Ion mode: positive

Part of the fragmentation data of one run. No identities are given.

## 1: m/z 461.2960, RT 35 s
83.0638,3.9;93.0481,4.8;95.0642,5.2;110.0747,100.0;111.0779,5.5;138.0706,3.8;178.1383,36.9;179.1410,2.9;206.1337,3.0;223.1606,24.3;224.1618,2.0;251.1569,5.7

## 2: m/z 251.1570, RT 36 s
70.0671,13.6;81.0477,16.8;82.0567,15.9;83.0636,23.4;93.0482,34.0;95.0634,13.6;98.0624,53.8;99.0703,3.9;108.0552,6.4;110.0745,100.0;111.0749,4.8;122.1009,15.4;125.0743,40.4;154.0720,6.1;167.1204,38.4;171.0685,4.0;178.1404,5.7;195.1168,59.8

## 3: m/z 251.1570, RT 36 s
70.0692,16.4;81.0480,15.8;82.0574,7.3;83.0644,24.2;84.0834,4.6;93.0477,33.9;95.0637,9.3;97.0786,7.0;98.0633,42.9;110.0749,100.0;122.0997,11.4;125.0749,49.0;154.0784,5.1;165.0798,4.8;167.1228,45.8;178.1378,6.2;190.0697,4.7;195.1183,76.5

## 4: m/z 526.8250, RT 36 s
70.0685,100.0;86.1000,25.0;112.0901,17.7;127.0902,34.2;155.0852,40.6;169.1115,12.5;169.1371,42.9;183.1561,10.1;197.1078,13.4;226.1607,7.5;229.1604,82.1;230.1597,9.3;239.1564,9.1;313.6991,7.8;336.2084,11.0;353.2387,8.6;393.2316,12.3;410.2604,13.8

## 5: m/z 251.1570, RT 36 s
70.0682,17.2;80.0508,4.7;81.0480,8.7;82.0553,8.3;83.0643,17.8;93.0480,21.5;95.0640,8.6;98.0636,49.2;99.0693,3.2;110.0746,91.3;111.0762,6.3;122.0986,10.4;125.0748,62.8;154.0787,4.8;167.1227,52.5;178.1376,7.5;195.1184,100.0;196.1205,5.7

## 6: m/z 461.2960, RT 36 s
70.0686,2.5;83.0637,3.3;93.0480,5.6;95.0631,4.6;110.0748,100.0;111.0767,4.5;138.0694,3.0;178.1383,37.1;179.1410,3.6;206.1337,2.6;223.1613,21.9;224.1620,2.1;251.1553,6.9

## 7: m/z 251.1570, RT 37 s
70.0682,14.4;81.0479,10.7;82.0556,10.6;83.0638,17.5;86.0985,3.5;93.0484,25.2;95.0627,9.0;97.0796,4.0;98.0631,56.3;110.0750,100.0;111.0766,6.9;122.1005,8.8;125.0748,66.0;154.0763,5.9;167.1222,52.7;178.1388,9.2;195.1183,94.6;196.1201,3.8

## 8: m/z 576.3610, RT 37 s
70.0684,10.6;86.0995,4.6;95.0633,4.3;110.0747,100.0;111.0769,4.3;116.0740,18.9;138.0700,8.6;178.1382,59.0;179.1410,5.4;183.1537,71.9;184.1564,6.5;206.1344,7.0;211.1492,30.5;223.1607,68.3;224.1631,7.0;229.1599,6.0;251.1562,31.7;252.1580,3.6

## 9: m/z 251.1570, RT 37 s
70.0689,14.2;80.0519,3.1;81.0480,10.6;82.0560,9.5;83.0635,19.8;86.1005,2.8;93.0482,23.9;95.0638,6.7;97.0789,5.4;98.0633,45.8;110.0747,100.0;111.0783,4.8;122.1000,9.4;125.0746,62.9;154.0773,7.3;167.1227,48.9;178.1391,6.0;195.1177,92.4

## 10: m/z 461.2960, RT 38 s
70.0670,3.0;83.0631,3.2;86.0998,2.3;93.0481,4.7;95.0642,4.7;110.0748,100.0;111.0767,5.4;138.0710,2.3;178.1381,37.4;179.1402,3.2;206.1341,2.9;223.1609,22.0;224.1646,2.5;251.1536,8.3;364.2308,2.3

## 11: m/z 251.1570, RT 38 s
70.0684,21.4;81.0477,9.1;82.0545,6.5;83.0636,20.6;93.0472,23.7;94.0536,3.6;95.0637,9.7;97.0792,3.8;98.0632,53.6;110.0751,100.0;111.0781,4.3;122.1000,13.4;125.0746,59.5;154.0778,4.8;167.1225,57.0;178.1388,6.6;194.1338,4.6;195.1178,91.6

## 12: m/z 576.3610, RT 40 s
70.0682,10.1;86.0998,4.5;93.0488,4.1;95.0640,3.8;110.0746,100.0;111.0765,4.6;116.0740,16.3;138.0699,7.4;178.1381,59.6;179.1414,5.1;183.1538,73.5;184.1572,7.9;206.1340,7.3;211.1494,27.5;223.1605,66.4;224.1637,7.1;229.1598,6.2;251.1560,29.9

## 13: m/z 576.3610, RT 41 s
70.0685,11.2;86.1000,3.8;93.0483,3.9;95.0643,3.9;110.0749,100.0;116.0744,13.5;138.0700,6.3;178.1382,56.7;179.1413,3.7;183.1540,73.9;184.1566,4.9;206.1337,5.7;211.1493,26.0;223.1607,63.7;224.1635,6.1;229.1615,4.7;251.1561,27.7;252.1589,3.5

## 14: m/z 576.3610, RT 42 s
70.0682,9.4;86.1002,4.1;95.0649,4.6;110.0748,100.0;111.0772,5.1;116.0743,13.2;138.0702,6.6;178.1384,54.7;179.1411,4.3;183.1539,72.9;184.1567,6.0;206.1348,5.5;211.1498,26.5;223.1613,68.0;224.1639,5.6;229.1602,7.0;251.1571,27.9;252.1559,3.2

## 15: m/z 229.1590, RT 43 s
69.0722,8.3;70.0687,100.0;71.0699,5.6;72.0763,4.3;72.0834,5.2;73.0871,7.8;74.0634,4.0;83.0664,4.8;86.0996,46.6;91.0558,7.0;103.0616,5.4;115.0559,13.9;116.0775,4.3;118.0709,12.9;130.0737,8.9;156.0763,4.2;169.0761,3.4;183.0966,20.0

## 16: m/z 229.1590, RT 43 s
70.0688,100.0;72.0825,7.0;85.0451,6.7;85.9865,10.2;86.0998,52.7;102.0427,6.7;115.0597,14.0;116.0615,13.4;116.0708,37.2;117.0625,9.6;118.0673,12.5;140.0501,6.7;144.0837,14.7;168.0782,7.0;182.0829,13.1;183.0921,18.1;183.1027,9.8;189.0774,12.7

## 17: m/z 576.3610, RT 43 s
70.0685,11.4;86.0999,3.3;93.0487,3.1;95.0646,5.8;110.0750,100.0;111.0758,3.6;116.0744,13.9;138.0703,6.2;178.1386,56.3;179.1422,4.6;183.1537,72.9;184.1575,6.3;206.1341,5.9;211.1494,29.9;223.1607,61.4;224.1653,6.2;229.1601,4.8;251.1562,28.1

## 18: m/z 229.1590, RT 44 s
69.0731,5.8;70.0678,100.0;79.0543,5.8;86.0999,73.1;91.0577,10.8;108.0733,5.2;115.0584,52.9;116.0715,13.3;118.0669,20.4;129.0757,8.1;132.0684,6.8;140.0528,6.8;142.0682,6.7;146.0694,12.1;167.0759,6.1;168.0734,12.8;183.0941,23.8;184.0956,8.3

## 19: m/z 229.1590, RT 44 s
70.0681,100.0;71.0696,25.6;79.0569,6.7;86.1006,28.4;115.0581,21.8;115.1093,5.7;116.0595,10.3;116.0754,34.1;118.0671,20.2;127.0582,6.5;130.0698,11.7;143.0621,19.8;143.0756,29.6;146.0602,5.3;182.0901,7.3;183.0982,46.2;184.0908,7.4;215.0681,15.2

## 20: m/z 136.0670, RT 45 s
65.0165,3.0;67.0327,3.7;82.0429,2.1;91.0587,3.2;92.0278,42.9;94.0418,8.5;109.0535,3.3;119.0388,100.0;120.0421,4.4;136.0659,14.3

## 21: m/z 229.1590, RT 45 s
69.0717,12.9;70.0689,100.0;77.0424,12.4;86.1015,61.2;91.0576,7.7;103.0558,7.7;104.1118,7.6;111.0531,6.7;113.1141,9.5;115.0554,29.2;116.0783,17.6;118.0689,15.7;128.0639,7.7;143.0765,13.6;144.0875,16.1;160.0858,8.7;182.0939,11.2;183.0969,35.1

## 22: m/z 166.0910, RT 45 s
77.0419,47.4;78.0463,2.2;79.0576,5.0;89.0422,6.0;91.0579,17.2;93.0733,7.7;102.0472,3.9;103.0578,100.0;104.0615,11.9;115.0571,48.1;116.0591,2.4;118.0690,2.2;120.0845,46.9;121.0870,5.3;140.0553,7.2;142.0658,3.2

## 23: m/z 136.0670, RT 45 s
65.0181,4.0;91.0577,4.5;92.0276,42.0;93.0312,3.2;94.0440,8.1;109.0531,2.7;119.0386,100.0;120.0401,5.8;136.0667,11.9

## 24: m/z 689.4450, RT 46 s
70.0684,5.5;110.0747,48.6;111.0754,2.2;138.0698,3.8;178.1385,22.3;183.1540,14.8;206.1332,4.9;211.1492,7.2;223.1606,51.3;224.1638,3.8;229.1601,100.0;230.1626,8.9;251.1560,39.4;252.1574,3.5;342.2457,2.8

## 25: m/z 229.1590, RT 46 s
68.0518,7.2;69.0753,7.3;70.0681,100.0;71.0671,10.6;85.0389,10.9;86.1002,21.4;87.0489,5.0;99.0203,4.9;99.0942,4.9;115.0555,34.4;116.0749,44.5;118.0701,17.7;125.0179,5.3;141.1044,6.9;142.0685,9.5;146.0795,8.2;161.1664,6.5;183.0969,19.1

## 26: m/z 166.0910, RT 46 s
77.0419,36.5;79.0570,3.9;89.0424,3.6;91.0569,21.7;93.0709,5.6;102.0498,4.8;103.0577,100.0;104.0614,4.9;105.0613,2.0;115.0583,34.4;116.0510,2.2;118.0682,2.5;119.0757,2.4;120.0847,39.3;121.0886,4.8;140.0560,4.5;141.0614,2.7;142.0712,4.1

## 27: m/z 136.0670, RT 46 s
65.0170,3.0;67.0320,3.7;92.0276,37.3;94.0438,6.1;109.0561,2.6;110.0393,2.9;119.0388,100.0;120.0408,5.7;136.0654,14.6

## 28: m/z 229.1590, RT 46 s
70.0679,100.0;72.0847,7.7;85.0425,4.3;86.1003,23.3;91.0539,6.7;97.0893,3.1;110.0729,4.1;115.0544,5.7;116.0734,7.7;128.1183,3.7;130.0656,7.4;142.0699,9.9;145.0831,4.0;146.0695,3.8;147.0709,4.5;182.0872,4.2;183.0948,23.9;184.0910,5.1

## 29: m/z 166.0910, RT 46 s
77.0422,39.4;78.0435,6.1;89.0409,4.2;91.0575,20.6;93.0736,5.6;94.0753,2.2;102.0503,3.7;103.0575,100.0;104.0597,9.6;115.0583,60.8;118.0674,3.6;120.0849,37.5;121.0877,3.4;127.0565,5.4;140.0515,5.2;141.0595,3.4;142.0714,2.6

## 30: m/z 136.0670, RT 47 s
65.0171,4.9;67.0326,2.9;77.0159,2.2;77.0426,2.1;82.0447,2.9;91.0576,3.7;92.0278,48.5;94.0430,10.9;107.0532,2.3;110.0380,6.1;119.0390,100.0;120.0443,4.3;136.0638,8.8

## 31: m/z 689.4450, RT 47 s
70.0682,6.5;110.0747,47.0;111.0766,2.3;138.0707,3.9;178.1382,21.2;183.1537,12.6;206.1342,4.3;211.1493,7.5;223.1604,50.8;224.1628,3.9;229.1600,100.0;230.1627,8.6;251.1559,37.1;252.1592,3.5

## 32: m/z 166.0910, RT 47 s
77.0419,46.6;78.0441,5.9;79.0575,3.9;89.0441,4.1;91.0577,19.6;93.0725,6.9;102.0502,3.2;103.0575,100.0;104.0620,6.7;115.0578,71.8;118.0671,2.4;120.0839,37.8;121.0878,6.5;127.0584,3.6;140.0495,3.2;142.0671,2.5

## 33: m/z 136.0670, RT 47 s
65.0165,6.0;67.0322,2.9;82.0428,4.1;91.0572,5.1;92.0279,39.6;93.0327,3.4;94.0429,9.0;107.0517,2.1;110.0380,10.5;119.0387,100.0;120.0419,5.1;136.0658,11.3

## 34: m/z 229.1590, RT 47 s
69.0734,8.2;70.0686,100.0;71.0702,6.8;74.0605,4.7;86.0993,70.4;91.0586,5.2;92.0617,6.1;111.0492,10.5;113.1118,9.4;115.0589,35.0;116.0700,10.7;118.0639,18.6;142.0652,7.6;146.0669,10.4;167.0765,4.8;168.0713,8.5;183.0997,15.0;183.1151,5.0

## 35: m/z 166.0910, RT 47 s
77.0424,51.2;79.0577,4.7;89.0415,7.3;91.0572,20.5;93.0740,6.4;102.0488,2.7;103.0575,100.0;104.0610,10.8;107.0553,2.2;115.0576,54.1;116.0519,2.4;118.0679,3.9;120.0844,40.6;121.0882,3.0;142.0697,4.7

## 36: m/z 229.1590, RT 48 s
69.0713,13.2;70.0679,100.0;71.0728,10.9;86.1020,10.1;91.0555,18.9;99.0973,8.1;103.0515,7.2;113.1137,6.2;115.0581,27.0;116.0707,17.7;117.0602,7.7;118.0671,16.3;130.0679,7.7;142.0694,10.9;143.0792,7.3;168.0722,18.1;182.0871,17.7;183.0982,40.7

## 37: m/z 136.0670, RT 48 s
67.0304,2.1;77.0166,2.8;91.0575,5.4;92.0277,26.9;94.0437,10.5;109.0538,2.4;110.0371,2.9;118.0587,2.3;119.0386,100.0;120.0455,2.6;136.0652,10.9

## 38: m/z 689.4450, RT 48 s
70.0685,6.4;110.0748,47.8;138.0697,4.3;166.0636,2.8;178.1381,22.1;183.1535,13.2;206.1359,4.0;211.1492,6.4;223.1609,46.1;224.1621,5.1;229.1603,100.0;230.1625,7.9;234.1332,2.2;251.1566,36.8;252.1598,3.3

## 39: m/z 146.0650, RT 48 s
65.0420,3.7;77.0419,6.2;78.0451,5.4;89.0423,13.7;90.0490,13.2;91.0577,100.0;92.0609,5.5;103.0578,2.6;116.0590,2.7;117.0608,29.8;118.0683,17.3;128.0502,2.5

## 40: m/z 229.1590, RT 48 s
68.0528,6.0;69.0771,5.8;70.0682,100.0;84.0833,3.8;85.0431,9.0;86.1004,34.6;91.0570,17.2;115.0591,18.7;116.0530,7.0;116.0742,35.3;118.0669,13.9;130.0664,7.6;143.0744,4.8;146.0648,5.0;167.0758,4.4;168.0667,4.8;183.0961,35.7;184.1012,7.3

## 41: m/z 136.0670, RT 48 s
77.0171,3.8;91.0592,5.1;92.0271,43.4;94.0444,8.6;107.0525,3.5;109.0539,5.8;110.0393,3.0;119.0389,100.0;120.0417,5.5;136.0663,16.7

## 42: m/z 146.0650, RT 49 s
65.0417,2.2;77.0426,10.0;78.0457,6.8;89.0411,15.9;90.0502,12.9;91.0576,100.0;92.0607,4.3;103.0575,4.1;104.0602,3.8;116.0617,3.9;117.0614,37.0;118.0678,21.7

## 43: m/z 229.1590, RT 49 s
68.0458,8.0;70.0686,100.0;79.0588,8.3;86.0999,39.9;91.0578,14.6;103.0597,11.2;113.1116,10.6;115.0574,48.5;116.0732,36.1;118.0657,10.0;142.0671,26.4;143.0764,12.9;154.0713,8.5;167.0708,18.3;168.0698,23.5;182.0782,8.5;183.0950,42.0;184.0999,18.3

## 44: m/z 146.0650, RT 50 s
77.0409,8.9;78.0468,5.0;89.0418,15.8;90.0502,9.8;91.0575,100.0;92.0606,6.1;104.0589,2.8;116.0594,3.5;117.0608,32.0;118.0681,19.7

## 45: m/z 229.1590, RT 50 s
70.0681,100.0;71.0721,11.6;85.0431,8.1;86.1003,26.0;91.0597,8.0;103.0593,7.7;115.0585,49.6;116.0574,8.7;116.0766,12.2;118.0632,10.2;119.0705,7.9;128.0499,10.2;138.1020,9.2;142.0656,8.2;158.1001,14.0;168.0757,13.5;182.0885,14.3;183.0969,42.2

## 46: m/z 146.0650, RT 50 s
65.0410,3.6;77.0422,10.9;78.0427,3.5;89.0418,18.9;90.0494,10.9;91.0575,100.0;92.0597,6.5;103.0579,2.8;104.0612,2.1;116.0605,4.1;117.0606,35.2;118.0679,17.6

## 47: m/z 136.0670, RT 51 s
65.0168,4.5;67.0319,3.8;82.0459,3.4;91.0579,6.3;92.0273,51.5;92.0595,2.5;93.0255,2.4;94.0407,10.5;107.0533,2.1;109.0569,3.0;110.0396,3.6;119.0387,100.0;120.0454,6.9;136.0654,17.5

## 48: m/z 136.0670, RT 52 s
65.0170,3.7;67.0344,4.1;77.0416,3.7;82.0419,2.8;91.0577,17.1;92.0279,45.1;92.0561,2.1;93.0306,3.8;94.0430,11.0;107.0516,4.1;110.0373,5.3;119.0393,100.0;120.0444,4.3;136.0654,12.6

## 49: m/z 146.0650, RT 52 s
65.0414,3.6;77.0423,12.1;78.0450,6.0;89.0412,13.8;90.0478,13.9;91.0573,100.0;92.0613,6.1;103.0568,2.3;104.0610,2.5;116.0599,3.8;117.0607,37.5;118.0668,16.9;128.0533,2.8;146.0646,3.7

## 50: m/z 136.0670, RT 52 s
65.0181,4.8;67.0325,2.2;77.0409,4.0;81.0486,2.6;91.0569,12.9;92.0280,33.9;93.0322,4.2;94.0443,8.6;107.0507,2.4;110.0387,9.2;110.0865,3.3;119.0389,100.0;120.0411,3.1;136.0635,5.0

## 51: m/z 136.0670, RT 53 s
65.0145,4.3;67.0332,6.8;77.0428,8.3;91.0594,22.0;92.0272,30.4;93.0103,2.0;93.0299,4.6;94.0436,9.8;105.0360,2.1;107.0537,5.9;109.0514,4.3;110.0397,11.8;111.0365,4.4;119.0389,100.0;119.0901,2.3;120.0470,2.1;136.0682,8.0

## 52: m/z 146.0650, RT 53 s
64.9562,2.1;65.0418,3.9;77.0418,16.7;78.0440,7.2;89.0419,12.2;90.0478,15.6;91.0572,100.0;92.0617,7.2;101.0404,2.5;103.0579,4.4;104.0613,4.5;116.0577,3.8;117.0609,36.1;118.0678,20.2;128.0541,3.1;146.0663,3.6

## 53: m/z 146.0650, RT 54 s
65.0411,4.0;77.0417,15.1;78.0448,8.0;89.0410,12.5;90.0486,14.3;91.0574,100.0;92.0595,8.2;93.0754,2.0;103.0545,2.9;104.0602,9.2;116.0610,3.2;117.0611,37.0;118.0674,24.5;128.0564,3.7;144.0822,2.1;146.0688,3.0

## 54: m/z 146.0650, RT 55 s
65.0422,4.2;77.0416,17.6;78.0449,4.4;89.0407,14.4;90.0483,15.2;91.0572,100.0;92.0614,7.1;101.0363,2.2;103.0584,4.8;104.0593,5.8;116.0545,2.6;117.0613,32.6;118.0694,21.0;128.0533,3.5;146.0624,6.7

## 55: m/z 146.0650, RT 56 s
65.0415,2.4;77.0419,18.8;78.0450,5.7;89.0423,15.3;90.0484,13.9;91.0574,100.0;92.0608,7.0;103.0592,4.1;104.0605,5.3;117.0608,35.9;118.0679,21.2;146.0642,5.6

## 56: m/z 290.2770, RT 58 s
74.0631,2.1;88.0789,100.0;89.0817,4.1;118.0897,12.8;130.0683,2.3;242.2538,72.1;243.2565,11.9;272.2632,2.1

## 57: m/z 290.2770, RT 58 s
74.0624,2.9;88.0791,100.0;89.0817,4.3;118.0900,13.2;242.2536,70.7;243.2563,11.8

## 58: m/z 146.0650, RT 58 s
65.0410,4.6;77.0411,29.3;78.0440,6.0;79.0542,2.4;89.0441,17.6;90.0470,15.3;91.0570,100.0;92.0626,13.1;103.0578,7.4;104.0599,11.2;116.0592,2.8;117.0614,42.4;118.0671,17.3;128.0508,2.5;144.0794,5.1;146.0656,7.6

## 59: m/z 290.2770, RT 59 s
74.0635,2.1;88.0790,100.0;89.0831,3.3;118.0898,12.1;242.2532,67.0;243.2560,11.2;290.2738,2.4

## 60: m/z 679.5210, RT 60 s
100.1156,36.2;182.1584,28.6;209.1697,79.3;210.1552,100.0;211.1576,8.6;226.1959,10.1;228.1645,7.8;326.2863,19.2;336.2351,21.6;343.3138,7.5;435.3423,14.3;436.3318,6.4;452.3676,13.6;453.3585,8.3;552.4601,8.1;661.5099,16.0;662.5170,6.0;679.5228,93.3
